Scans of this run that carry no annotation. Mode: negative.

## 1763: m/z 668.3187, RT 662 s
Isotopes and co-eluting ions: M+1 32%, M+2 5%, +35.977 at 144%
ProductMz: 116.9282 533.3488 604.4532 255.2334 611.3369
relative abundance: 100 17 14 11 8

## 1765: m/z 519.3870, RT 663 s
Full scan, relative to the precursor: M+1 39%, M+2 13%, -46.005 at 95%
ProductMz: 473.3857 474.3897 475.3847 205.0554 474.3603 219.0886 387.2755 459.3232 126.9025 474.3383
relative abundance: 100 36 10 5 5 5 4 4 4 3

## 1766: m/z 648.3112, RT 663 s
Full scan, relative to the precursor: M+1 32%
ProductMz: 126.9059 198.8384 418.2737
relative abundance: 100 34 30

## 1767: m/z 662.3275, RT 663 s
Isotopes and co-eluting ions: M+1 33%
ProductMz: 617.4814 601.4488 618.4841 531.3737 363.1840 116.9283 312.2953 126.9059 532.3712 618.4630 117.9257 602.4565 519.4304
relative abundance: 100 40 38 31 29 24 16 14 13 8 7 7 6

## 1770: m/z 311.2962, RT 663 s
ProductMz: 311.2950
relative abundance: 100

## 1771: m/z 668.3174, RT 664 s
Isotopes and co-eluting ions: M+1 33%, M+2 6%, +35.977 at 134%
ProductMz: 116.9285 126.9055 533.3540 312.2902 610.3527 114.9342
relative abundance: 100 35 22 19 12 11

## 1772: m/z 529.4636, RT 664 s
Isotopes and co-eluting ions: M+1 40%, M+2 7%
ProductMz: 529.4619 528.4479
relative abundance: 100 4

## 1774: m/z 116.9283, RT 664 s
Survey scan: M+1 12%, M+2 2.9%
ProductMz: 116.9286 100.9258
relative abundance: 100 41

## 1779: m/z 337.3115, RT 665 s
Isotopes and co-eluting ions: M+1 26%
ProductMz: 337.3118 149.0091
relative abundance: 100 15

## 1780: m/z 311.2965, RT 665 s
ProductMz: 311.2947 274.8833
relative abundance: 100 26

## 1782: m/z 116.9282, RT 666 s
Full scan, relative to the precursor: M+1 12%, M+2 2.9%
ProductMz: 116.9285 100.9259
relative abundance: 100 37

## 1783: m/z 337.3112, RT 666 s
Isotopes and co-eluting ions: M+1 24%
ProductMz: 337.3120 336.3280
relative abundance: 100 10

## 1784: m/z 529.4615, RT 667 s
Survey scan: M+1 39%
ProductMz: 529.4619 116.9298
relative abundance: 100 3

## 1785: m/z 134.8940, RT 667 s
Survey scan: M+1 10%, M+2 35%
ProductMz: 134.8946
relative abundance: 100

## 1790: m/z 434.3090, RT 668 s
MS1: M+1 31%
ProductMz: 337.3147 312.2925
relative abundance: 100 51

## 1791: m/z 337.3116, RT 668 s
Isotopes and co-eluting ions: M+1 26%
ProductMz: 337.3132
relative abundance: 100

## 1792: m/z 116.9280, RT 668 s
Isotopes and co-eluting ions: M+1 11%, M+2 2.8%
ProductMz: 116.9284 100.9256
relative abundance: 100 37

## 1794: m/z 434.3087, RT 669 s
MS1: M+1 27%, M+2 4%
ProductMz: 139.0177 126.9055 312.2877 116.9264
relative abundance: 100 96 94 69

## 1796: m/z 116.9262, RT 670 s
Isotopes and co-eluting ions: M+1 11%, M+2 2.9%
ProductMz: 116.9286 100.9256
relative abundance: 100 32

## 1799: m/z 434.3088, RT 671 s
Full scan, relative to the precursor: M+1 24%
ProductMz: 312.2924 126.9019 337.3098 139.0220
relative abundance: 100 44 44 41

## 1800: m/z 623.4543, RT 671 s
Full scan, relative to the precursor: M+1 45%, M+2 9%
ProductMz: 623.4487 238.1537 319.1892 493.3130 449.3265 135.0462 171.1367 605.4462 309.1713 265.1802 527.4180 179.0349 292.1535 310.1732
relative abundance: 100 95 95 91 83 74 74 49 48 46 46 42 40 40

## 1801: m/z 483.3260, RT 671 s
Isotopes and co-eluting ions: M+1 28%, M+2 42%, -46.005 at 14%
ProductMz: 185.0623 437.2939
relative abundance: 100 46

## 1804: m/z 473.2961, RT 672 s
ProductMz: 219.0856 387.2773
relative abundance: 100 64

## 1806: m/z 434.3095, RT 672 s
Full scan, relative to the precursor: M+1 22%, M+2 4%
ProductMz: 139.0202 312.2928 116.9284 313.2894
relative abundance: 100 83 58 47

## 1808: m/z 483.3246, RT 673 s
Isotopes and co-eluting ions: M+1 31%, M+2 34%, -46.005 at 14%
ProductMz: 185.0615
relative abundance: 100

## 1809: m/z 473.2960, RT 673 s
ProductMz: 387.2762 219.0876 458.3384 458.3586
relative abundance: 100 87 46 36

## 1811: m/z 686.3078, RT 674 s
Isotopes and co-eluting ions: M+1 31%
ProductMz: 641.5740 642.5740 116.9297 134.8950 357.2815 626.5750 312.2899 324.2558 264.9836
relative abundance: 100 59 12 11 9 9 8 7 7

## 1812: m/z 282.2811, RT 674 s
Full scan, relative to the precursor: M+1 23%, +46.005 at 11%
ProductMz: 282.2808
relative abundance: 100

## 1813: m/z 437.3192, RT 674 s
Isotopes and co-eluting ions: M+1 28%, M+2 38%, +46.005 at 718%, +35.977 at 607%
ProductMz: 181.1215
relative abundance: 100

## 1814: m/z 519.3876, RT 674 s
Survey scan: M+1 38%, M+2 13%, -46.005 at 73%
ProductMz: 473.3857 474.3874 475.3920 319.0613 126.9059
relative abundance: 100 31 8 4 3

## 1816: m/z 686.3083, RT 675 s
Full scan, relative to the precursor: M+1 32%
ProductMz: 641.5722 642.5743 134.8939 312.2894 496.2677 357.2834 496.2833 126.9048 247.1357 313.2977
relative abundance: 100 20 14 10 6 5 5 5 5 5

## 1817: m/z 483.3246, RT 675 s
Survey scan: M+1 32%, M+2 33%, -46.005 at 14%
ProductMz: 185.0602
relative abundance: 100

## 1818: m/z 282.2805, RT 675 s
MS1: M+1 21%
ProductMz: 281.2505
relative abundance: 100

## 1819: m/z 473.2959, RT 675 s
ProductMz: 219.0864 457.3542
relative abundance: 100 68

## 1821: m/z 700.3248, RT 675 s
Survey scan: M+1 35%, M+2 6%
ProductMz: 641.5732 642.5757 312.2905 476.2754 496.2838 313.2951 313.2868 497.2868 516.2931
relative abundance: 100 33 20 4 3 3 3 3 3

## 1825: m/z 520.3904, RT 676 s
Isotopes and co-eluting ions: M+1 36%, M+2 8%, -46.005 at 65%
ProductMz: 473.3861 474.3901 475.3915 387.2800
relative abundance: 100 35 10 5

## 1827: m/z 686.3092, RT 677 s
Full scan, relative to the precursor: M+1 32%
ProductMz: 641.5739 642.5765 312.2914 496.2826 126.9054 134.8941 305.0004 477.2765 626.5784 641.5196
relative abundance: 100 47 23 11 8 7 7 6 5 5

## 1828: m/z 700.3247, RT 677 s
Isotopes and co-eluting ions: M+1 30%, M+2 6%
ProductMz: 641.5746 312.2915 642.5775 313.2952 476.2767 516.2858 496.2840 497.2853 284.9979 305.0046 456.2668 436.2662
relative abundance: 100 52 26 10 8 7 6 4 3 2 2 2

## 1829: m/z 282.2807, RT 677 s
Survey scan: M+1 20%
ProductMz: 282.2782 281.2453 281.0322 282.2597
relative abundance: 100 80 54 50

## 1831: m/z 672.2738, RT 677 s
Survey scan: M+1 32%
ProductMz: 282.2805 283.2840
relative abundance: 100 16

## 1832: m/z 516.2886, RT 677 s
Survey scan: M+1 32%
ProductMz: 365.1601
relative abundance: 100

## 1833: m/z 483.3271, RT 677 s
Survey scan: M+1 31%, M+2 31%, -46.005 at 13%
ProductMz: 185.0636
relative abundance: 100

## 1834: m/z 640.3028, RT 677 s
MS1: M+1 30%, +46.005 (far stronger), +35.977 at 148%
ProductMz: 161.1020 126.9048 312.2919
relative abundance: 100 64 62

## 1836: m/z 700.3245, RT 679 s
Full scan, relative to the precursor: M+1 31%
ProductMz: 641.5732 312.2914 642.5776 476.2763 313.2965 516.2880 496.2844 456.2706 477.2816 497.2865 517.2950 643.5814 541.2797 426.2765 540.2700 284.9973 264.9859 642.5043
relative abundance: 100 92 36 19 15 15 11 5 5 5 3 3 3 3 3 3 2 2

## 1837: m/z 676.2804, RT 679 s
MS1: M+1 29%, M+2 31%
ProductMz: 283.2861 284.2868
relative abundance: 100 83

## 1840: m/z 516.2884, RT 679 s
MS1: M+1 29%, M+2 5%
ProductMz: 473.3863 245.0289
relative abundance: 100 95

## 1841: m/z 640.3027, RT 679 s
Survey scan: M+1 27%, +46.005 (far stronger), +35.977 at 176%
ProductMz: 161.1009 126.9036 312.2932 312.2852 476.2741
relative abundance: 100 59 39 33 30

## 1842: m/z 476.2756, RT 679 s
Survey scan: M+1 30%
ProductMz: 474.3939 474.3742
relative abundance: 100 73

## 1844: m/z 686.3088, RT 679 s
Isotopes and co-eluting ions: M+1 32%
ProductMz: 641.5762 312.2916 642.5785 641.5450 134.8958 391.0206 516.2820 313.2920 284.9950 476.2731 496.2776 534.2943 100.9348 541.2767 595.5424 132.8992
relative abundance: 100 63 31 21 13 12 12 12 11 10 10 8 8 8 8 7

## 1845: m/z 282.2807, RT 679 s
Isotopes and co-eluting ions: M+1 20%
ProductMz: 282.2814
relative abundance: 100

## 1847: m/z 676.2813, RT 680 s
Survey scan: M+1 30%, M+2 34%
ProductMz: 283.2874 284.2885 282.2832
relative abundance: 100 94 92

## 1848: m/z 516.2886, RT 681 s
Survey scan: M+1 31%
ProductMz: 456.2667 396.2484
relative abundance: 100 64

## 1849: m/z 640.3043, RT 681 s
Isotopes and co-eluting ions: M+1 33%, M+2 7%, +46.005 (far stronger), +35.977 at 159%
ProductMz: 312.2918 161.1023 126.9077 143.0937 294.7518
relative abundance: 100 71 69 63 63

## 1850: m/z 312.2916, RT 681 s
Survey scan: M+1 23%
ProductMz: 170.8465
relative abundance: 100

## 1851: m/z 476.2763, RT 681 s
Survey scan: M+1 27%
ProductMz: 474.3857 116.9267
relative abundance: 100 80

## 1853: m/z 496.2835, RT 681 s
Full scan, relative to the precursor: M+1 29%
ProductMz: 363.1860 433.2631 434.2679 364.1907 364.1677 139.0022
relative abundance: 100 50 32 31 15 12

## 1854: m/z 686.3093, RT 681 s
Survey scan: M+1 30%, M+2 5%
ProductMz: 641.5743 312.2911 642.5803 313.2994 134.8949 476.2773 126.9048 476.2566 496.2831 477.2859 116.9269 436.2687 456.2729 644.2576 303.0105
relative abundance: 100 57 41 30 27 16 14 14 13 12 9 8 8 8 7

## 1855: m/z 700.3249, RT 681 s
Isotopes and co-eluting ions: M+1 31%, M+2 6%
ProductMz: 312.2919 641.5743 642.5751 313.2941 516.2885 476.2745 496.2820 456.2675 264.9926 305.0041 477.2801 284.9984 457.2716 126.9054 642.5394 517.2879 540.2781 497.2871
relative abundance: 100 76 25 14 13 12 10 9 7 6 5 4 3 3 3 3 3 2

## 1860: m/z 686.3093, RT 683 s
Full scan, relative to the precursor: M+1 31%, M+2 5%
ProductMz: 641.5771 312.2919 642.5701 496.2820 476.2754 313.2922 497.2847 516.2830 134.8966
relative abundance: 100 80 26 18 15 13 12 12 9

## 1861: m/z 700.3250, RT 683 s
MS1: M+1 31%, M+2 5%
ProductMz: 312.2917 641.5739 642.5751 313.2953 496.2805 516.2873 476.2776 477.2797 456.2638 264.9907 457.2687 517.2913 540.2690 560.2840 314.2965 405.0404 541.2811 517.2721
relative abundance: 100 82 27 26 17 17 14 7 6 6 5 4 4 3 3 3 3 3

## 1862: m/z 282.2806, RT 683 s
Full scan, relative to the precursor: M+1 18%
ProductMz: 282.2813
relative abundance: 100

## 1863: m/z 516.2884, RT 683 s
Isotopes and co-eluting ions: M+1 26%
ProductMz: 473.3845 437.2638
relative abundance: 100 55

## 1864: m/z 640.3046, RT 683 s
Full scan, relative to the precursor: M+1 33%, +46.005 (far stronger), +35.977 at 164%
ProductMz: 161.1003
relative abundance: 100

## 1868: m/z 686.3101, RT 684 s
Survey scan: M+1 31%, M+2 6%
ProductMz: 641.5722 312.2912 476.2784 642.5828 496.2870 284.9970 116.9290 313.2909 516.2903 549.3336 196.8984 540.2781
relative abundance: 100 88 37 34 24 20 15 14 13 12 12 12

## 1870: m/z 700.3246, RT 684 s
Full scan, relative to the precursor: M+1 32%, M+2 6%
ProductMz: 641.5740 312.2903 476.2775 642.5777 313.2957 516.2861 496.2809 456.2688 540.2733 497.2869 477.2798 304.9960 436.2702 314.2977 264.9915 305.0042 216.9874 655.5362
relative abundance: 100 95 28 26 17 14 10 8 8 7 5 5 5 5 4 4 3 3

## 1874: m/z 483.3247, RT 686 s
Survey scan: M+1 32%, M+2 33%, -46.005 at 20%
ProductMz: 126.9051
relative abundance: 100

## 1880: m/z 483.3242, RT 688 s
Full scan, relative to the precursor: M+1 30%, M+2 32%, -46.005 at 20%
ProductMz: 126.9054
relative abundance: 100

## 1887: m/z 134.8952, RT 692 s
ProductMz: 134.8949
relative abundance: 100

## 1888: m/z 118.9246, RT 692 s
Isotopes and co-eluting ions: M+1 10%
ProductMz: 118.9245 100.9260 101.9264
relative abundance: 100 92 32

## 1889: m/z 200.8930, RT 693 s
ProductMz: 100.9686 200.8935
relative abundance: 100 93

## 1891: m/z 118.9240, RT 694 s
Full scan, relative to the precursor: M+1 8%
ProductMz: 118.9246 100.9251 101.9303
relative abundance: 100 48 16

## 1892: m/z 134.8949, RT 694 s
ProductMz: 134.8949 100.9260
relative abundance: 100 13

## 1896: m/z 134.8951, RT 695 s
ProductMz: 134.8941
relative abundance: 100

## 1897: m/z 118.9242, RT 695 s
ProductMz: 118.9245 100.9264 101.9265
relative abundance: 100 49 11

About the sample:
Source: Asparagopsis taxiformis
Instrument: Bruker timsTOF
Study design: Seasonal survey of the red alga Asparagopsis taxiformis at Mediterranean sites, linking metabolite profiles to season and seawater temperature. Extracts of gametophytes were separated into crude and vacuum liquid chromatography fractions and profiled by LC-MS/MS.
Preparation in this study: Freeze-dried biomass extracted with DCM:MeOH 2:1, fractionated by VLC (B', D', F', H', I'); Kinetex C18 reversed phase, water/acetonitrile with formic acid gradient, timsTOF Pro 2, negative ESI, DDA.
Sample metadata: sampling year: 2022; time: Fall; material: gametophyte thalli; temp: 26
Project: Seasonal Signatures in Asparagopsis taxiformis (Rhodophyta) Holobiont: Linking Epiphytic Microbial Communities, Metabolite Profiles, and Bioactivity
